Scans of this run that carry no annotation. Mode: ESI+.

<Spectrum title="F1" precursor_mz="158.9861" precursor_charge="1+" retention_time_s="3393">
<Mz>56.9654 58.9610 76.9286 76.9333 90.9769 94.9438 97.9915 106.0417 115.0470 116.0019 117.9595 117.9975 118.9677 134.0122 135.9701 136.0077 139.0176 158.9859</Mz>
<relInt>12 39 9 56 39 11 50 5 11 41 100 9 4 13 13 11 7 11</relInt>
</Spectrum>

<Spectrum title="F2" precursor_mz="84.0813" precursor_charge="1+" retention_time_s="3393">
<Mz>55.0549 56.0501 57.0534 67.0548 84.0811</Mz>
<relInt>2 23 1 2 100</relInt>
</Spectrum>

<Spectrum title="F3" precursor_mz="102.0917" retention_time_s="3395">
<Mz>56.9654 61.0079 70.0131 79.0183 88.0235 102.0914</Mz>
<relInt>100 6 43 41 6 6</relInt>
</Spectrum>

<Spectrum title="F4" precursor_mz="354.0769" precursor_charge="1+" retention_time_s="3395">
<Mz>62.9824 72.0811 104.0086 104.9924 132.9871 146.0188 172.0343 216.0237 226.0686 244.0783 336.0648 354.0762</Mz>
<relInt>14 6 9 20 78 9 5 14 8 31 25 100</relInt>
</Spectrum>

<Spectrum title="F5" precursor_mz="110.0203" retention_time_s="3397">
<Mz>69.0453 72.9375 77.9992 87.0044 90.9482 96.0095 110.0202</Mz>
<relInt>7 4 58 100 4 3 6</relInt>
</Spectrum>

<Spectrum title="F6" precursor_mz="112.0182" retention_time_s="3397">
<Mz>56.9655 69.0453 70.0655 79.9970 84.0811 88.0045 89.0023 94.0403 95.0243 98.0075 112.0179</Mz>
<relInt>3 7 4 10 3 5 100 3 21 25 5</relInt>
</Spectrum>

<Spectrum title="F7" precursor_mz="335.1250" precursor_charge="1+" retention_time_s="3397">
<Mz>64.9780 266.8989 317.2077 335.1234</Mz>
<relInt>8 10 4 100</relInt>
</Spectrum>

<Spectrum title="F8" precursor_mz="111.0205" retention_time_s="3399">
<Mz>56.9655 78.9994 79.0183 83.0606 88.0046 97.0098</Mz>
<relInt>7 16 5 3 100 20</relInt>
</Spectrum>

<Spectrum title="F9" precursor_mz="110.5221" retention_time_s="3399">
<Mz>56.9654 60.0450 69.0453 72.9376 77.9992 78.9994 79.0183 83.0608 87.0044 88.0046 97.0098</Mz>
<relInt>6 4 6 3 25 14 5 4 51 100 18</relInt>
</Spectrum>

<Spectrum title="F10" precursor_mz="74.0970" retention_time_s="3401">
<Mz>56.0501 57.0342 57.0454 74.0969</Mz>
<relInt>39 16 4 100</relInt>
</Spectrum>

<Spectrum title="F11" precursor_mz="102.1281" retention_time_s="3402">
<Mz>56.9654 61.0080 70.0131 79.0183 88.0235 102.1280</Mz>
<relInt>100 7 33 45 7 15</relInt>
</Spectrum>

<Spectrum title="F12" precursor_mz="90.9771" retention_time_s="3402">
<Mz>65.0116 65.0391 73.0845</Mz>
<relInt>9 19 100</relInt>
</Spectrum>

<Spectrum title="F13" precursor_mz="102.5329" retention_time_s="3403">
<Mz>56.9654 59.0609 61.0080 70.0131 79.0182 88.0233</Mz>
<relInt>100 8 8 32 36 4</relInt>
</Spectrum>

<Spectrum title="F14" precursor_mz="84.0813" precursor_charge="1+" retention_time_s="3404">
<Mz>55.0549 56.0501 57.0534 67.0548 82.0654 84.0811</Mz>
<relInt>2 24 1 2 1 100</relInt>
</Spectrum>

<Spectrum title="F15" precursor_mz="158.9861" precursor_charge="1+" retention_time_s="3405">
<Mz>56.9654 58.9611 69.8795 72.0812 76.9284 76.9333 90.9769 94.9437 97.9915 115.0466 116.0018 117.9595 117.9975 134.0123 135.9698 136.0077 139.0175 158.9860</Mz>
<relInt>11 41 6 6 9 57 38 14 51 11 37 100 8 14 15 13 8 12</relInt>
</Spectrum>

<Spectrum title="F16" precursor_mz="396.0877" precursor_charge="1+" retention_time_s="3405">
<Mz>62.9823 104.0085 104.9924 132.9871 144.0394 172.0341 198.0135 216.0238 268.0789 286.0885 336.0656 396.0870</Mz>
<relInt>16 12 39 10 9 10 3 37 3 5 100 51</relInt>
</Spectrum>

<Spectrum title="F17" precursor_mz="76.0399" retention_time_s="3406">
<Mz>56.0501 58.0294 58.0658 59.0372 76.0397</Mz>
<relInt>4 16 100 93 100</relInt>
</Spectrum>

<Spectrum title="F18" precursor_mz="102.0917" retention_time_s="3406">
<Mz>56.9654 60.0813 61.0079 70.0131 79.0183 84.0812 88.0235 102.0916</Mz>
<relInt>100 4 10 37 47 3 8 5</relInt>
</Spectrum>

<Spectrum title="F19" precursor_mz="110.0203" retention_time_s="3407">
<Mz>68.9937 69.0452 72.9375 77.9992 87.0044 90.9479 96.0094 110.0201</Mz>
<relInt>3 9 4 52 100 3 3 6</relInt>
</Spectrum>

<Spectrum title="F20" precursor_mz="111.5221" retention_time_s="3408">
<Mz>56.9655 60.0449 68.0079 70.0655 78.9992 79.0182 79.9969 83.0605 88.0046 89.0023 95.0243 97.0098 98.0075</Mz>
<relInt>7 5 3 4 10 5 8 3 100 46 11 17 10</relInt>
</Spectrum>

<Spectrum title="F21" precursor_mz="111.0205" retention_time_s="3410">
<Mz>56.9655 60.0450 78.9994 79.0183 88.0045 97.0097 111.0201</Mz>
<relInt>7 5 17 6 100 23 3</relInt>
</Spectrum>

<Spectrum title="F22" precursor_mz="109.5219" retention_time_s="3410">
<Mz>69.0452 72.9375 77.9992 82.0655 86.0066 87.0044 90.9480 96.0096</Mz>
<relInt>8 4 54 3 4 100 3 4</relInt>
</Spectrum>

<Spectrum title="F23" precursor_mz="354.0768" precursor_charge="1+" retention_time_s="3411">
<Mz>62.9824 64.9779 72.0813 104.0085 104.9925 132.9871 146.0186 172.0341 216.0245 226.0677 244.0782 336.0651 354.0761</Mz>
<relInt>15 4 4 10 28 98 14 4 15 12 42 23 100</relInt>
</Spectrum>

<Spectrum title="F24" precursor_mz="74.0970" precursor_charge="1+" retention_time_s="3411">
<Mz>56.0501 57.0342 57.0454 74.0969</Mz>
<relInt>46 18 5 100</relInt>
</Spectrum>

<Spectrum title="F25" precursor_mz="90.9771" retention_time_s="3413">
<Mz>52.0296 65.0393 73.0845</Mz>
<relInt>10 14 100</relInt>
</Spectrum>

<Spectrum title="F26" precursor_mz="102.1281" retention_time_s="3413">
<Mz>56.9654 60.0814 61.0079 70.0131 79.0183 88.0235 102.1280</Mz>
<relInt>100 3 11 46 48 8 16</relInt>
</Spectrum>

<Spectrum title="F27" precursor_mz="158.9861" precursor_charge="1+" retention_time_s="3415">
<Mz>56.9654 58.9611 72.0811 76.9284 76.9333 90.9769 94.9437 97.9915 106.0415 115.0468 116.0019 117.9595 117.9976 134.0123 135.9700 136.0080 139.0177 158.9859</Mz>
<relInt>9 39 4 8 57 43 13 53 7 14 39 100 9 11 10 14 10 9</relInt>
</Spectrum>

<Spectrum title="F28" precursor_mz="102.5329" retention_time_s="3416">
<Mz>56.9654 59.0609 61.0080 70.0131 79.0183 88.0233</Mz>
<relInt>100 4 3 29 38 6</relInt>
</Spectrum>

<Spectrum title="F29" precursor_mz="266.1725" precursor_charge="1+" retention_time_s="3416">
<Mz>51.8971 56.9655 64.9777 136.9815 243.0900 266.1713</Mz>
<relInt>2 10 3 3 10 100</relInt>
</Spectrum>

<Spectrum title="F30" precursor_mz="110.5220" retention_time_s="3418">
<Mz>56.9654 69.0452 77.9992 78.9993 79.0183 83.0607 87.0044 88.0045 97.0098</Mz>
<relInt>6 5 27 13 4 4 48 100 20</relInt>
</Spectrum>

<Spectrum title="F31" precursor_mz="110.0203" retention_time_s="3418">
<Mz>69.0452 72.9376 77.9992 87.0044 96.0095 110.0201</Mz>
<relInt>8 4 55 100 4 7</relInt>
</Spectrum>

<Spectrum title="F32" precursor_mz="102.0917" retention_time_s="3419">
<Mz>56.9655 61.0081 70.0131 79.0183 88.0235 102.0916</Mz>
<relInt>100 7 38 41 6 4</relInt>
</Spectrum>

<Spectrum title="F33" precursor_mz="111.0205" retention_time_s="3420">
<Mz>56.9655 60.0451 78.9994 79.0182 88.0045 97.0097 111.0201</Mz>
<relInt>8 5 13 6 100 24 3</relInt>
</Spectrum>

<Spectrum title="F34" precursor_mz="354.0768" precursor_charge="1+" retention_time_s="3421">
<Mz>62.9823 64.9780 69.8805 104.0085 104.9924 132.9870 144.0396 146.0182 172.0347 216.0236 226.0681 244.0786 336.0653 354.0764</Mz>
<relInt>11 3 12 9 24 83 3 11 3 12 10 37 24 100</relInt>
</Spectrum>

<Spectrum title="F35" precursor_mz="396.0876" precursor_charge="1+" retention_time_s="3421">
<Mz>62.9823 104.0084 104.9925 132.9871 144.0395 172.0346 216.0236 336.0656 396.0866</Mz>
<relInt>19 15 41 14 8 5 37 100 49</relInt>
</Spectrum>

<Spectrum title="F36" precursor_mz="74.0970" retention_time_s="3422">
<Mz>56.0502 57.0342 57.0454 74.0969</Mz>
<relInt>44 16 4 100</relInt>
</Spectrum>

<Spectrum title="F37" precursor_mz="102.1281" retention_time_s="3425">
<Mz>56.9654 61.0079 70.0131 74.0968 79.0183 88.0235 102.1279</Mz>
<relInt>100 9 40 4 48 6 16</relInt>
</Spectrum>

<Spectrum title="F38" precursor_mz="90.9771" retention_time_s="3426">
<Mz>65.0388 73.0846</Mz>
<relInt>14 100</relInt>
</Spectrum>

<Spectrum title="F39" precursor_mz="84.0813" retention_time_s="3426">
<Mz>55.0549 56.0501 57.0535 67.0548 82.0655 84.0811</Mz>
<relInt>1 22 1 2 1 100</relInt>
</Spectrum>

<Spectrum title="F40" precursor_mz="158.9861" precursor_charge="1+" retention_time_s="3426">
<Mz>56.9654 58.9611 76.9284 76.9333 90.9770 94.9438 97.9916 106.0415 115.0469 116.0019 117.9596 117.9972 118.9675 134.0123 135.9707 136.0081 139.0177 158.9858</Mz>
<relInt>13 43 9 51 35 13 48 5 10 42 100 7 5 12 9 14 11 11</relInt>
</Spectrum>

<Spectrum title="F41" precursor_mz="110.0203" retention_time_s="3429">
<Mz>69.0453 72.9376 77.9992 87.0044 96.0097 110.0201</Mz>
<relInt>9 5 53 100 4 4</relInt>
</Spectrum>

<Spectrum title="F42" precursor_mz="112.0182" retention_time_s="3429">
<Mz>68.0081 69.0452 70.0657 79.9971 84.0810 88.0048 89.0023 94.0403 95.0243 98.0075 112.0182</Mz>
<relInt>3 8 5 11 3 5 100 4 24 24 5</relInt>
</Spectrum>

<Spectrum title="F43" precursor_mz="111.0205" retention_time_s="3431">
<Mz>56.9654 60.0449 78.9994 79.0183 88.0046 97.0097 111.0204</Mz>
<relInt>9 4 15 4 100 22 4</relInt>
</Spectrum>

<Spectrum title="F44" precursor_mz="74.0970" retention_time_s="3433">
<Mz>56.0501 57.0341 57.0453 74.0969</Mz>
<relInt>43 17 4 100</relInt>
</Spectrum>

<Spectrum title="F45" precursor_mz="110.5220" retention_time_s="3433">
<Mz>56.9654 60.0450 69.0452 77.9992 78.9993 79.0182 83.0607 87.0044 88.0046 97.0098</Mz>
<relInt>6 3 5 23 13 5 3 43 100 20</relInt>
</Spectrum>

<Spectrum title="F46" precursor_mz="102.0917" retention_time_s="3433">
<Mz>56.9654 61.0079 70.0131 79.0183 88.0234 102.0917</Mz>
<relInt>100 4 38 48 7 5</relInt>
</Spectrum>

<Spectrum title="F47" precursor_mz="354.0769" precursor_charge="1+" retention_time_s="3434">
<Mz>62.9823 64.9778 72.0814 104.0081 104.9924 132.9870 146.0188 172.0341 216.0247 226.0681 244.0785 336.0652 354.0760</Mz>
<relInt>16 5 3 11 19 82 10 3 11 10 40 25 100</relInt>
</Spectrum>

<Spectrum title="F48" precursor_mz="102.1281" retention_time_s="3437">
<Mz>56.9654 61.0080 70.0131 79.0183 88.0235 102.1279</Mz>
<relInt>100 8 41 50 6 16</relInt>
</Spectrum>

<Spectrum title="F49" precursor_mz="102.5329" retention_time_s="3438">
<Mz>56.9654 59.0610 61.0079 70.0131 74.0969 79.0182 88.0234</Mz>
<relInt>100 4 4 33 3 42 4</relInt>
</Spectrum>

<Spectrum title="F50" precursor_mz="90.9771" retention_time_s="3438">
<Mz>65.6866 73.0845 78.1580</Mz>
<relInt>11 100 10</relInt>
</Spectrum>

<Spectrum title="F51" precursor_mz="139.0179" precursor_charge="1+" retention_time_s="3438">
<Mz>56.9655 93.0450 97.9914 121.0396</Mz>
<relInt>100 3 18 16</relInt>
</Spectrum>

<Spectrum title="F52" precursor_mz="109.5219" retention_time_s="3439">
<Mz>69.0452 72.9374 77.9992 87.0044 96.0096</Mz>
<relInt>9 3 49 100 4</relInt>
</Spectrum>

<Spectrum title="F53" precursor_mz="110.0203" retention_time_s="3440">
<Mz>69.0452 72.9376 77.9992 87.0044 96.0094 110.0202</Mz>
<relInt>9 4 58 100 4 4</relInt>
</Spectrum>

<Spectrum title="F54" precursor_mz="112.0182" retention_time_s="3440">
<Mz>69.0452 70.0656 79.9970 88.0046 89.0023 95.0242 98.0075 112.0180</Mz>
<relInt>8 3 11 5 100 19 19 6</relInt>
</Spectrum>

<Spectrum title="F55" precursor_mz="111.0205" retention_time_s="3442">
<Mz>56.9655 60.0450 78.9993 79.0182 88.0046 97.0098 111.0204</Mz>
<relInt>8 5 13 6 100 22 3</relInt>
</Spectrum>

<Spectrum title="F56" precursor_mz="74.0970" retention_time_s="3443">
<Mz>56.0501 57.0341 57.0454 74.0969</Mz>
<relInt>41 16 4 100</relInt>
</Spectrum>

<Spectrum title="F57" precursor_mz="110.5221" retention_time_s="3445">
<Mz>56.9654 60.0451 69.0453 77.9992 78.9993 79.0183 83.0608 87.0044 88.0045 97.0098</Mz>
<relInt>6 4 6 26 13 6 4 49 100 20</relInt>
</Spectrum>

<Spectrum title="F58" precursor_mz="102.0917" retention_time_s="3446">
<Mz>56.9654 61.0077 70.0131 79.0183 88.0234 102.0915</Mz>
<relInt>100 7 42 48 8 5</relInt>
</Spectrum>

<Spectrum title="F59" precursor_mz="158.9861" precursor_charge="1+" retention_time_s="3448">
<Mz>56.9654 58.9611 72.0812 76.9284 76.9334 90.9769 94.9439 97.9916 115.0473 116.0018 117.9595 117.9976 118.9674 134.0124 135.9701 136.0080 139.0176 158.9856</Mz>
<relInt>11 42 5 8 54 46 12 57 9 40 100 11 5 16 12 15 10 11</relInt>
</Spectrum>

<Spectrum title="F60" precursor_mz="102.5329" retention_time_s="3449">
<Mz>56.9654 59.0612 61.0079 70.0131 79.0183 88.0236</Mz>
<relInt>100 5 8 38 42 4</relInt>
</Spectrum>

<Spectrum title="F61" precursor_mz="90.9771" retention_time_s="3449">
<Mz>65.0390 70.0790 70.0830 71.0689 73.0846</Mz>
<relInt>16 36 28 11 100</relInt>
</Spectrum>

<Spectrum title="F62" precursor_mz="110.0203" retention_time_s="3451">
<Mz>69.0452 72.9376 77.9992 87.0044 96.0097</Mz>
<relInt>8 4 52 100 3</relInt>
</Spectrum>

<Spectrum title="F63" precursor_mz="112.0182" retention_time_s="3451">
<Mz>69.0452 70.0657 79.9970 88.0045 89.0022 95.0242 98.0075 101.0117 112.0182</Mz>
<relInt>8 4 11 7 100 22 24 3 6</relInt>
</Spectrum>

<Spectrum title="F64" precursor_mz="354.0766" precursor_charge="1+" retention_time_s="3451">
<Mz>62.9823 72.0813 88.9976 104.0084 104.9926 132.9870 146.0190 172.0341 216.0234 226.0684 244.0782 336.0655 354.0762</Mz>
<relInt>20 3 3 10 21 94 11 7 15 8 35 27 100</relInt>
</Spectrum>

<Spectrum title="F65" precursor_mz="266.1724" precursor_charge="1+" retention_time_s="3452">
<Mz>56.9654 109.1016 128.9540 134.0325 135.0454 199.0645 225.0440 243.0533 243.0899 266.1717</Mz>
<relInt>12 2 2 6 3 4 3 5 4 100</relInt>
</Spectrum>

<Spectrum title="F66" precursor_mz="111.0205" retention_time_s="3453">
<Mz>56.9654 60.0450 78.9994 79.0182 88.0046 97.0098 111.0207</Mz>
<relInt>7 4 17 5 100 19 4</relInt>
</Spectrum>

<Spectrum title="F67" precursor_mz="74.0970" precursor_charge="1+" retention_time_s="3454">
<Mz>56.0501 57.0341 57.0454 74.0969</Mz>
<relInt>43 17 4 100</relInt>
</Spectrum>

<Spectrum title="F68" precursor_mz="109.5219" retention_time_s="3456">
<Mz>69.0452 72.9376 77.9992 87.0044 96.0095</Mz>
<relInt>8 4 55 100 4</relInt>
</Spectrum>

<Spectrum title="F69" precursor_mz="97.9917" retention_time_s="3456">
<Mz>56.9654 57.0453 70.0656</Mz>
<relInt>100 5 7</relInt>
</Spectrum>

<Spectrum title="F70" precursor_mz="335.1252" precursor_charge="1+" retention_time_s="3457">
<Mz>56.9654 64.9779 78.9013 95.0862 216.9222 243.2032 266.8998 335.1237</Mz>
<relInt>9 11 5 5 6 5 19 100</relInt>
</Spectrum>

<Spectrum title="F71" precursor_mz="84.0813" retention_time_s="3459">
<Mz>55.0549 56.0501 57.0535 67.0547 84.0811</Mz>
<relInt>1 23 1 2 100</relInt>
</Spectrum>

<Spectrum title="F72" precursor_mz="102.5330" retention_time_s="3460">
<Mz>56.9654 59.0610 70.0131 72.0811 79.0183 88.0233</Mz>
<relInt>100 12 38 3 38 7</relInt>
</Spectrum>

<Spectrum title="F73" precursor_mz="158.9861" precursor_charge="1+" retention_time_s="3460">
<Mz>56.9654 58.9611 76.9283 76.9333 90.9769 94.9438 97.9916 106.0415 115.0470 116.0019 117.9595 117.9972 118.9673 134.0124 135.9700 136.0079 139.0175 158.9860</Mz>
<relInt>10 41 10 53 43 13 52 6 12 38 100 9 5 12 16 12 11 11</relInt>
</Spectrum>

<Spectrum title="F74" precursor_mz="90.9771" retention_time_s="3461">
<Mz>59.0196 65.0391 73.0847</Mz>
<relInt>8 10 100</relInt>
</Spectrum>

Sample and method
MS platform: Q Exactive Plus
Run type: blank
Dataset: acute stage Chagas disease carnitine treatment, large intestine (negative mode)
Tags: Chagas disease, acute stage, Trypanosoma cruzi, carnitine, benznidazole
Accession: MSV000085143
